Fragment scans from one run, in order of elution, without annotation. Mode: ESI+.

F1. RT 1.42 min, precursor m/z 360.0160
vs above 60% of base peak:
163.0722
m 5-25%:
164.0737	105.0288	358.1962	297.3044	246.9827	219.0217	187.0214	287.0270	241.1189	301.1101	185.0601	197.0728	303.1092	161.1137	162.9682	248.1385	285.0746	196.1589	211.0965	179.0694
w below 5%:
280.0258

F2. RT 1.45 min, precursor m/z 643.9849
vs above 60% of base peak:
149.0556
s 25-60%:
453.5164	641.0046	337.1038	382.8544	401.1125	555.0212	195.0294	467.8112	490.0267	243.9398	410.0170	426.1478	455.9383	316.1248	264.8817	341.0941	287.0667	366.3572	442.7352	487.9447
m 5-25%:
593.9186

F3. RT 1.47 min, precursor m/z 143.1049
vs above 60% of base peak:
143.1035	125.0943
m 5-25%:
107.0787	97.0978	85.0619
w below 5%:
108.0888	105.0792	126.0957	97.0598	131.9676	122.0145	79.0504	126.0511

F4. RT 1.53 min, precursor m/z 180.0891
vs above 60% of base peak:
180.0895	171.0859
m 5-25%:
151.0862	168.0897	143.1045	157.0710	134.0969	159.0646
w below 5%:
172.0885	124.0512	162.0567	83.0819	147.0300	105.0294	148.0257	90.0443	125.0884	126.0935	127.0497	148.0642	158.0478	177.0865

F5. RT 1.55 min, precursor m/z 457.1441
vs above 60% of base peak:
315.0408
s 25-60%:
457.1477
m 5-25%:
297.0402	316.0460	235.0811	217.0767	218.0846	275.1182	390.0671	228.0715	235.1057	381.4414	337.1043	366.1468	149.0574	135.0023	297.2455	338.0922	337.0779	411.0459	333.0490	368.2145

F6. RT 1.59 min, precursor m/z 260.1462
vs above 60% of base peak:
180.0889
s 25-60%:
171.0846
m 5-25%:
132.1015	143.1037	217.0741	244.1141	87.0957	125.0955	235.0864	198.1130	160.0543	170.1165	188.9864	243.0267
w below 5%:
105.0288	215.0298	125.1132	192.9797	171.8404	199.0619	237.0874	242.0221

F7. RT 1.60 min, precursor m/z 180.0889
vs above 60% of base peak:
180.0896	171.0845
m 5-25%:
118.0444
w below 5%:
116.0755	84.0783	148.0531	124.0490	107.0804	143.1055	171.0270	168.0921	175.0282	144.0606	163.9361

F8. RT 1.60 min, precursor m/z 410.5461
vs above 60% of base peak:
183.0975
s 25-60%:
251.0998
m 5-25%:
391.1091	250.9938	217.0705	181.0696	252.1075	251.1297	257.0580	387.0501	303.0820	375.0714	143.1039	266.0580	267.0751	389.0127	237.0764	248.0470	284.0723	248.0994	263.0419	251.1593

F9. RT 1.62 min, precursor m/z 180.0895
vs above 60% of base peak:
180.0899
m 5-25%:
171.0831	127.0485	125.0954	124.0489
w below 5%:
162.0831	143.1002	138.0928	144.0598	151.0645	156.0458	161.1806	151.0962	133.0145	151.0441	118.0391	177.0132	116.9601	168.0504	105.0261	172.0845	176.0219

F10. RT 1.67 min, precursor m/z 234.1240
vs above 60% of base peak:
190.1351	234.1231
s 25-60%:
133.1133	186.9934	123.9599	105.0683	183.0613	204.9986	120.9620	216.0472	146.0567	199.0697	211.0081	231.9932
m 5-25%:
203.0283	191.1446

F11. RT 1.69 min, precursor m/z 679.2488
vs above 60% of base peak:
365.1374
s 25-60%:
337.1061	366.1380
m 5-25%:
338.1027	622.0332	340.1082
w below 5%:
387.4776	413.1544	480.0900	447.0304	543.4990	583.0408	124.0496	211.0985	239.0795	449.0304	365.0746	425.0214	677.1781	395.1196	488.0868	593.8988

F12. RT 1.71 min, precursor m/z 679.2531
vs above 60% of base peak:
365.1364
s 25-60%:
337.1035
m 5-25%:
366.1422	367.1410	338.1066	264.0965
w below 5%:
281.0628	366.0836	338.0719	400.9062	412.0061	677.1770	338.1581

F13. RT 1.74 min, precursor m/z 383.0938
vs above 60% of base peak:
383.0988
m 5-25%:
223.0968	333.1665	307.1040	225.1075	350.0341	185.0431	343.0613	349.2025	370.8584	381.1331	197.0742	181.1001	103.0387	219.8732	331.1418
w below 5%:
224.0936	288.8588	301.1054	315.0305	281.1114	309.7875

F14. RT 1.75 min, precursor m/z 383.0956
vs above 60% of base peak:
383.0990
s 25-60%:
225.1061
m 5-25%:
221.0422	364.1483	220.9959	381.1545	181.0791	185.0444	127.0377	290.0698	270.0406	140.0034	184.0212	263.1114	247.9292	295.0212	306.0834	183.0978	237.0208	272.9097	313.2059	323.8876

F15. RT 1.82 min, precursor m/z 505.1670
vs above 60% of base peak:
505.1713
m 5-25%:
337.1032	478.4886	299.0563	213.1002	291.0092	503.2112	448.1083	425.1513	383.0754	437.1959	313.0569	416.9946	457.1636	502.1613	387.1937	235.0964	249.0782	326.1133
w below 5%:
181.0486	378.0142	492.2230

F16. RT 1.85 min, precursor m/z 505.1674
vs above 60% of base peak:
505.1673
m 5-25%:
337.0990	383.0955	338.1070
w below 5%:
131.0543	145.0494	294.0764	493.3378	251.1252	127.0925	215.9634	383.1288	418.0836	175.0337	142.9473	277.0930	322.0808	364.9940	423.0110	434.0372	464.1892	475.1332

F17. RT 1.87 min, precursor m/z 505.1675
vs above 60% of base peak:
505.1666
m 5-25%:
337.1063	383.0916	384.0878	330.1218	167.0693	415.0011	343.1097	209.0565	381.0392	143.1031	221.0383	175.0326	185.0442
w below 5%:
277.1892	290.0074	490.3365	502.6602	247.0527	267.1163	338.1105	397.1600

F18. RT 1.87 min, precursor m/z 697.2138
vs above 60% of base peak:
337.1057
m 5-25%:
383.0967	338.1080
w below 5%:
491.5868	334.9840	334.1030	338.1398	444.1069	141.0775	248.0648	365.1425	285.0854	388.0578	185.0403	510.5535	555.5982	477.0771	607.9396	368.0129

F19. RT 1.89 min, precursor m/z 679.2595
vs above 60% of base peak:
365.1402	337.1047
s 25-60%:
366.1395
m 5-25%:
338.1086	365.0869	520.1655	367.1376	383.0887	315.1194	366.1075	497.0361	470.8791	563.1792	676.2314
w below 5%:
339.1153	511.6062	324.2068	501.1160	388.1533	336.1817	418.0810	291.0886

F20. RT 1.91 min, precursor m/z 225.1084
vs above 60% of base peak:
225.1086
m 5-25%:
207.1012	159.0458	164.0838	165.0908	79.0493	183.0550	105.0284	221.0383	179.1151	181.0390	208.0955	128.0513	139.0848	193.0671	200.9447	176.0698	192.0757	210.0238	151.0362	177.0590	147.0779

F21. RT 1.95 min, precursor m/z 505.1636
vs above 60% of base peak:
505.1663
m 5-25%:
337.1037	265.1304	412.1098	436.8664	404.6992	485.1601	483.1548	498.2043	337.1470	181.0495	328.1220
w below 5%:
217.0896	336.1180	231.9344	348.9630	231.0512	275.1381	247.0111	267.1205	317.0882	323.0253

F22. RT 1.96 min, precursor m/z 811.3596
vs above 60% of base peak:
811.3563
m 5-25%:
439.1096	665.2975	413.1750	409.0865	705.0058	195.0631	659.6290	531.0643	376.0922	257.0558	459.9438	482.2043	508.2263	573.0826	163.0388	361.1171	381.1188	436.5354	627.4550	503.1671	571.0417

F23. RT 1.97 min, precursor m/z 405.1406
vs above 60% of base peak:
405.1365
s 25-60%:
183.1148
m 5-25%:
149.0616	243.0858	239.1182	233.0743	270.1456	155.0715	147.0783	143.0783	225.0797	334.2478	84.0400	184.1253	397.6641	123.1191	155.1147	157.0640	176.0792	195.0853	388.1791	156.0668

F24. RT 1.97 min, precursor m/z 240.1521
vs above 60% of base peak:
89.0565	133.0833
s 25-60%:
195.1276	177.1154
m 5-25%:
155.0691	240.1486	232.0693	163.0746	195.1585	90.0569	138.0385	207.0670	105.0296	181.0787	126.0558	140.9493	202.0703	181.0481	151.0952	191.0674	221.1351	173.0683

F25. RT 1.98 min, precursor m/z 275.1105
vs above 60% of base peak:
275.1086
m 5-25%:
227.1254
w below 5%:
188.0715	217.1010	251.0946	261.1943	202.0913	223.0782	187.0015	231.1154	222.0095	144.1023	259.1253	265.0747	209.0353	219.0650	137.0503	177.0655	232.1418	235.1314	174.0536	175.0581

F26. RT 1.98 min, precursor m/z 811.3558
vs above 60% of base peak:
811.3581
m 5-25%:
665.2912	602.2593	637.3060	581.1308	139.0323	404.3652	425.1070	553.1899	753.0627	647.2841	271.1450	422.0724	443.0673	451.5089	544.0630	807.6958	244.1087	508.2408	702.0610	361.1126	592.0646

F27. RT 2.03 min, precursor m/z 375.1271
vs above 60% of base peak:
375.1259
s 25-60%:
149.0566
m 5-25%:
373.2011	141.0903	286.0807	150.0612	171.1232	286.1854	316.1396	358.2207	199.0523	297.1339	357.1925	140.0745	367.0835	105.0268	129.0660	241.1114	259.1216	315.1108	137.0589	181.0471

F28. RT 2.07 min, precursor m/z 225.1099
vs above 60% of base peak:
225.1095
w below 5%:
126.0556	151.0796	136.0525	206.9204	207.1020	190.9516	208.0586	147.1178	166.1105	177.9778	148.0731	197.0358

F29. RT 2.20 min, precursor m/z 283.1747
vs above 60% of base peak:
89.0552	133.0837
m 5-25%:
177.1095	134.0847	107.0694	239.1479	195.1215	90.0598	266.1472	281.1331
w below 5%:
178.1098	181.1199	235.0440	195.0600	221.0771	225.0673

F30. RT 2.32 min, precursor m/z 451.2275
vs above 60% of base peak:
391.1949
s 25-60%:
392.1969
m 5-25%:
267.1203	451.2275	209.0789	251.1239	265.1056
w below 5%:
245.0807	263.1236	263.0900	267.1558	449.1919

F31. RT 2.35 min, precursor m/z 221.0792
vs above 60% of base peak:
211.0737	159.0642	171.9882	152.0656	213.0776	161.1918	172.9934	163.0836	174.0690	207.1429	209.0953	137.0591	206.0443	135.0811	149.0953	175.0730
s 25-60%:
177.0072	125.0933	119.0794	138.1218	95.0461	166.9872

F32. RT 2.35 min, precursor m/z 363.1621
vs above 60% of base peak:
363.1630
m 5-25%:
313.1062	330.1970	163.0723	345.1291	162.0650	97.0226	161.0571	327.1593	207.1000	263.1559	310.1972	164.0859	301.1066	361.1106	286.1206	119.0841	182.0431	121.0576	135.0778	224.0705	227.1686

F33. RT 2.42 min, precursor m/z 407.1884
vs above 60% of base peak:
407.1888
m 5-25%:
249.1116	250.1141
w below 5%:
349.1845	223.0950	235.1013	123.0434	261.0653	175.0723	133.0965	181.0476	210.0771	167.0655	318.0393	229.1729	155.0405	199.0571	219.0933	209.0861	237.1051	285.0889	306.1396

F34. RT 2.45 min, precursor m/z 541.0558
vs above 60% of base peak:
271.0308	479.2491
s 25-60%:
283.1508	156.0085
m 5-25%:
480.2484	181.0472	539.2768	272.0359	151.0342	281.1320	273.0268	337.1112	295.1140	219.1033
w below 5%:
267.1553	329.1082	481.2447	157.0151	193.0877	195.1370	338.1147	269.1024

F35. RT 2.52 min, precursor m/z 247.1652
vs above 60% of base peak:
247.1655
m 5-25%:
227.1055	205.0891	213.1155	187.0801	149.0945	167.1064	154.1186	161.0935	175.1022	173.1285	128.0625	188.0844	211.1327	129.0685	172.0615	155.1191	161.0647	153.0888	231.1063	101.0119	231.1288

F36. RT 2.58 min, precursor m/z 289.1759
vs above 60% of base peak:
289.1737
m 5-25%:
196.1360	239.1371	255.1170	157.0132	119.0790	160.1012	179.1024	223.1190	139.0490	178.0372	183.1241	244.1886	85.0334	188.0672	235.0839	155.1034	189.1019	111.0399	173.1179	221.0199	271.1494

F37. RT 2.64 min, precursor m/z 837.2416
vs above 60% of base peak:
285.0197
s 25-60%:
287.0193
m 5-25%:
156.0084	286.0247	249.1107	181.0469
w below 5%:
288.0188	267.1242

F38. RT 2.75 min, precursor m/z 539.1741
vs above 60% of base peak:
539.1727
s 25-60%:
267.1564
m 5-25%:
329.0844	297.1653	293.1307
w below 5%:
181.0476	268.1564	137.0572	479.1548	295.1557	477.1752	297.1005	395.1239	294.1504	207.0965	163.0753	329.1328	302.0210	212.0952	315.1200	309.1573	330.0885

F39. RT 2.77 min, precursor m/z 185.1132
vs above 60% of base peak:
185.1130
s 25-60%:
163.1128
m 5-25%:
181.1264
w below 5%:
127.0962	79.0166	75.0186	93.0357	146.9244	164.1101	149.0946	151.0634	153.9653	125.1260	153.0533	182.0633	125.1096	130.0427	160.0734	182.1258	127.0355	77.0016	183.0210

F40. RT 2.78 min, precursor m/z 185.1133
vs above 60% of base peak:
163.1148	185.1141
s 25-60%:
181.1237
m 5-25%:
145.1048	164.1063	166.1260	167.1088	123.1152	105.0303	127.0918	167.1451
w below 5%:
79.0131	142.1281	182.1197	125.1050	76.9990	80.9977	153.0538	93.0290	107.0811	111.0398	149.1296

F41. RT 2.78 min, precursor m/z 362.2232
vs above 60% of base peak:
133.0818	89.0562
s 25-60%:
177.1140	163.0747	124.0772	80.0487	105.0304
m 5-25%:
221.1388	155.1024	217.1145	161.0744	123.0748	197.1161	187.1315	291.1994	121.0613	186.1214	137.0561	347.1477	309.2006	175.0918	102.0636

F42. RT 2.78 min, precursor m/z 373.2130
vs above 60% of base peak:
211.1688
s 25-60%:
193.1584	133.0854	133.0979	212.1716
m 5-25%:
89.0563	163.0308	166.0880	135.1176	137.0953	177.1116	193.0833	320.1936	188.0999	297.1405	358.0087	123.0789	281.1375	185.1098	319.1928	200.1171	210.1273

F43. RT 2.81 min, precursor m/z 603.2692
vs above 60% of base peak:
415.1649
m 5-25%:
416.1673	263.0805	245.0693	433.1743
w below 5%:
417.1716	227.0571

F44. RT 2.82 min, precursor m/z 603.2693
vs above 60% of base peak:
415.1648
m 5-25%:
416.1679	263.0801	245.0689	433.1746	417.1657

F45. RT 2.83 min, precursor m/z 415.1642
vs above 60% of base peak:
133.0825	415.1619	263.0829
s 25-60%:
89.0551	413.2080	177.1100	166.0881	188.0983	144.0730	210.1131
m 5-25%:
221.1349	281.0932	413.1594	264.0808	246.0699	211.0948	413.2622	245.0737	175.0994	227.0615	406.7593	283.1840

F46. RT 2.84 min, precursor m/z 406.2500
vs above 60% of base peak:
133.0828
s 25-60%:
89.0549	177.1119
m 5-25%:
221.1414	155.0967	87.0405	124.0753	243.1529	331.1247	164.0788	391.2053	235.1257	249.1263	80.0491	318.1707	385.2002	365.1198	389.1855	102.0631	167.0693	181.0489	221.0757

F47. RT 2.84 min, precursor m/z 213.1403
vs above 60% of base peak:
213.1413
m 5-25%:
195.1286	154.1196	150.0630	195.1020	145.0388
w below 5%:
197.1105	107.0821	165.0815	129.0385	172.0701	167.9476	86.0259	146.0539	137.0314	158.0753	152.0683	157.0648	179.1040	151.0139	173.1163	202.1001

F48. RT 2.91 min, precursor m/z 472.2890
vs above 60% of base peak:
133.0825	89.0559
s 25-60%:
177.1113	155.0982	221.1371
m 5-25%:
469.2756	124.0771	199.1256	243.1541	146.0917	102.0648	80.0481	168.1066	111.0682	107.0680	164.1051	470.2473	134.0848	461.2778	469.7444	87.0406	175.0880

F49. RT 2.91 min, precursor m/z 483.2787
vs above 60% of base peak:
177.1109	133.0818	481.2407	89.0564	144.0750
s 25-60%:
481.2742	166.0888	210.1200	283.1473	481.2039	188.0977	283.1732
m 5-25%:
267.1536	254.1448	232.1379	221.1352	395.1613	87.0392	284.1513	125.0988	443.7290	480.2129

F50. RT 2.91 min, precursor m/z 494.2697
vs above 60% of base peak:
494.2693	151.0367
s 25-60%:
185.0786
m 5-25%:
133.0838	89.0579	313.0919	491.2624	177.1119	169.0486	492.2515	199.1262	102.0638	254.1444	491.7595	188.1013	483.2815	221.1398
w below 5%:
80.0523	295.0770	283.1528	124.0838	298.1674

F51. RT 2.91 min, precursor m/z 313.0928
vs above 60% of base peak:
149.0581
m 5-25%:
311.1484	151.0374	163.1090	311.1849	125.0555
w below 5%:
225.0870	293.1708	297.1564	261.1833	175.0974	105.0306	169.0456	287.0821	214.1082	125.0918	183.1037	195.1048	150.0610	152.0408	99.0321	167.0727

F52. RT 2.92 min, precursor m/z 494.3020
vs above 60% of base peak:
133.0830	177.1114	89.0552
s 25-60%:
155.0959	221.1404	199.1264
m 5-25%:
151.0361	102.0636	124.0787	185.0806	80.0496	146.0909	87.0392	313.0873	327.1993	483.2854	134.0882	169.0486	188.1020	491.2583	164.1033	283.1753

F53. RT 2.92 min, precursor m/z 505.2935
vs above 60% of base peak:
133.0826	89.0562	177.1103	188.1013
s 25-60%:
210.1140	166.0884	144.0748	221.1373	199.1259	295.1471
m 5-25%:
232.1283	175.0927	233.0731	181.0473	102.0648	254.1447	503.2683	283.1698	237.1464	293.1226	211.1192	113.0562

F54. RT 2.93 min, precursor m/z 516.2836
vs above 60% of base peak:
516.2846
m 5-25%:
513.2756	233.0791	307.1518	514.2843	211.1711
w below 5%:
209.1552	505.7908	513.7861	210.1149	505.2903	305.1333	166.0867	151.1091	144.0756	309.1642	89.0536	232.1264	133.0831	175.1466	491.2533	261.1499

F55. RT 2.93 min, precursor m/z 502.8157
vs above 60% of base peak:
89.0555	133.0830	233.0769	177.1120	501.2675
s 25-60%:
313.0596	166.0892	144.0744	188.1011	293.1733	291.1216	221.1380	243.1503
m 5-25%:
295.0515	87.0400	295.1447	232.1274	285.0665	283.1762	124.0774	398.1364	210.1149

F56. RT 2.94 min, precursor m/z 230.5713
vs above 60% of base peak:
105.0300
s 25-60%:
215.0216	225.0638	197.0105
m 5-25%:
149.0565	181.0370	150.0611	106.0333	207.0505	179.0022	163.0260
w below 5%:
216.0247	212.0996

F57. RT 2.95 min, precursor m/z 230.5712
vs above 60% of base peak:
105.0299	215.0222
m 5-25%:
225.0634	149.0581	150.0616	181.0349	197.0095	163.0258	207.0548	178.9998	106.0357
w below 5%:
212.0986	160.9854

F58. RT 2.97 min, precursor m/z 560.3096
vs above 60% of base peak:
560.3111
m 5-25%:
351.1784	349.1621	133.0839	549.3140
w below 5%:
210.1130	177.1096	557.2982	89.0568	557.8348	351.2093	337.1085	166.0844	233.0767	188.1028	558.3348	107.0652	365.0212	221.1449	144.0719	549.8249	155.0955

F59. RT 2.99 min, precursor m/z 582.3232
vs above 60% of base peak:
582.3233
m 5-25%:
579.3096	579.8392	133.0816	144.0768
w below 5%:
580.3439	177.1060	181.0500	337.1070	421.1589	571.3397	166.0889	210.1186	267.1565	571.8436	276.1522	350.1687	351.1730	89.0567	465.2686	282.1696	209.0797

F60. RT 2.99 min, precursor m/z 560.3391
vs above 60% of base peak:
177.1110	133.0831	89.0557
s 25-60%:
337.1080	351.1787	199.1231	155.0964
m 5-25%:
124.0782	151.0359	80.0499	221.1308	243.1524	178.1137	102.0639	335.1805	146.0950	87.0392	351.2128	107.0671	233.0799	349.1595	353.1989

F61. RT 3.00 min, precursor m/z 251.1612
vs above 60% of base peak:
251.1606
m 5-25%:
247.0849	99.0804	182.0693	189.0967	136.0247	235.0817	155.1084	149.0666	168.0006	128.0571	133.0595	181.0404
w below 5%:
235.1820	244.1104	131.0818	153.1242	205.1544	139.0266	139.1078	171.1201	149.0990

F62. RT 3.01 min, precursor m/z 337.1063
vs above 60% of base peak:
337.1047
s 25-60%:
335.1824
w below 5%:
181.0511	321.1284	321.1595

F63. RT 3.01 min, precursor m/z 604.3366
vs above 60% of base peak:
604.3345
s 25-60%:
133.0846
m 5-25%:
177.1102	89.0552	221.1390	601.3227	155.1000	601.8553	199.1249	265.1641	102.0650	602.3385	124.0780
w below 5%:
210.1159	337.1007	188.1051	80.0492	243.1495	365.1341	175.0920	363.1793	166.0892

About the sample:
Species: Homo sapiens
Acquired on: maXis
Title: DrugMetabolism
Keywords: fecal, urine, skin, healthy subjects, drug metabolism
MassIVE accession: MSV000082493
